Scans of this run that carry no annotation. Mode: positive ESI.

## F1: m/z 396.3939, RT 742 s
	59.063 / 10000
	71.086 / 417
	101.060 / 2605
	113.134 / 442
	149.023 / 6206
	217.141 / 641
	249.077 / 687
	250.186 / 500
	261.146 / 1406
	295.184 / 578
	325.215 / 909
	338.188 / 400
	351.238 / 704
	361.231 / 752
	379.216 / 4082
	379.244 / 1829
	379.262 / 578
	379.315 / 655
	396.397 / 3662

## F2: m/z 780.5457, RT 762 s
	146.981 / 95
	184.072 / 284
	474.333 / 54
	507.443 / 130
	509.452 / 222
	521.449 / 150
	523.469 / 79
	535.471 / 116
	537.468 / 94
	549.493 / 70
	575.500 / 213
	597.482 / 839
	720.250 / 67
	721.475 / 1204
	745.622 / 486
	780.549 / 10000

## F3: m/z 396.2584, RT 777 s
	59.063 / 8145
	71.087 / 365
	101.061 / 3081
	113.132 / 371
	115.076 / 361
	149.023 / 5928
	195.036 / 403
	217.141 / 407
	249.076 / 740
	261.151 / 583
	268.198 / 354
	325.217 / 932
	335.957 / 507
	336.062 / 529
	337.951 / 464
	343.233 / 690
	351.230 / 676
	361.230 / 480
	361.242 / 366
	378.184 / 841
	379.211 / 2434
	379.244 / 3254
	396.259 / 10000

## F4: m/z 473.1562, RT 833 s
	59.063 / 3419
	116.968 / 2300
	195.035 / 9254
	237.082 / 10000
	279.092 / 2282
	412.961 / 751
	473.154 / 2123

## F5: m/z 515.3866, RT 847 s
	59.062 / 2035
	195.036 / 3081
	217.019 / 1910
	237.081 / 3650
	239.000 / 3622
	239.088 / 640
	263.073 / 716
	321.238 / 1532
	352.866 / 777
	437.210 / 807
	454.970 / 1117
	455.005 / 10000
	455.097 / 1529
	455.223 / 1647
	457.106 / 1062
	498.460 / 2094

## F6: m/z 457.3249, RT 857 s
	59.063 / 485
	195.034 / 766
	217.019 / 485
	232.982 / 1382
	238.998 / 424
	250.988 / 435
	293.004 / 704
	314.986 / 4307
	372.165 / 423
	394.166 / 980
	396.988 / 10000
	439.320 / 546
	440.274 / 461

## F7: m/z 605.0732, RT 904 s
	217.017 / 10000
	411.046 / 8354
	605.072 / 1130

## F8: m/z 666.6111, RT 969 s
	369.351 / 10000
	649.398 / 486
	666.616 / 4082

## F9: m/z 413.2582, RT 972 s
	146.873 / 467
	148.888 / 940
	195.036 / 666
	217.016 / 1135
	218.019 / 853
	219.023 / 923
	232.982 / 7701
	250.994 / 2876
	293.003 / 10000
	301.139 / 669
	311.016 / 2281
	353.024 / 1361
	353.061 / 741
	396.264 / 731

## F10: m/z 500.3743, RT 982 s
	59.051 / 418
	117.092 / 637
	175.133 / 800
	195.034 / 274
	233.175 / 415
	291.216 / 309
	374.968 / 293
	440.128 / 253
	483.351 / 4915
	483.434 / 266
	500.375 / 10000

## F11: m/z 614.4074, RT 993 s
	59.065 / 71
	87.045 / 306
	115.080 / 72
	157.119 / 63
	195.036 / 599
	196.038 / 141
	203.122 / 72
	217.019 / 74
	252.981 / 107
	253.094 / 267
	281.012 / 310
	313.274 / 179
	341.303 / 341
	406.202 / 102
	420.202 / 103
	420.314 / 207
	428.200 / 174
	450.005 / 232
	459.007 / 108
	549.334 / 158
	563.343 / 798
	579.365 / 283
	579.398 / 121
	579.535 / 1376
	597.381 / 123
	597.406 / 82
	614.409 / 10000

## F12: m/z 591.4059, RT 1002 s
	59.063 / 945
	195.036 / 756
	397.265 / 687
	427.013 / 3914
	445.012 / 519
	445.023 / 623
	448.993 / 2815
	472.956 / 1552
	530.987 / 2947
	531.012 / 907
	531.125 / 567
	531.184 / 1248
	533.346 / 10000

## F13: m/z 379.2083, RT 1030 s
	76.040 / 464
	215.177 / 728
	217.017 / 3789
	233.190 / 1136
	251.200 / 2891
	280.226 / 807
	308.221 / 2250
	318.977 / 976
	326.233 / 9009
	344.243 / 2769
	362.253 / 10000

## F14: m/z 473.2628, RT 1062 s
	59.063 / 1660
	116.968 / 1193
	195.036 / 5474
	237.082 / 5630
	279.093 / 1492
	412.957 / 494
	473.264 / 10000

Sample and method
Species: Homo sapiens
Material: serum
Treatment: before aromatase inhibitor therapy
Clinical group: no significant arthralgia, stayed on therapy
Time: baseline
Method: positive mode
Data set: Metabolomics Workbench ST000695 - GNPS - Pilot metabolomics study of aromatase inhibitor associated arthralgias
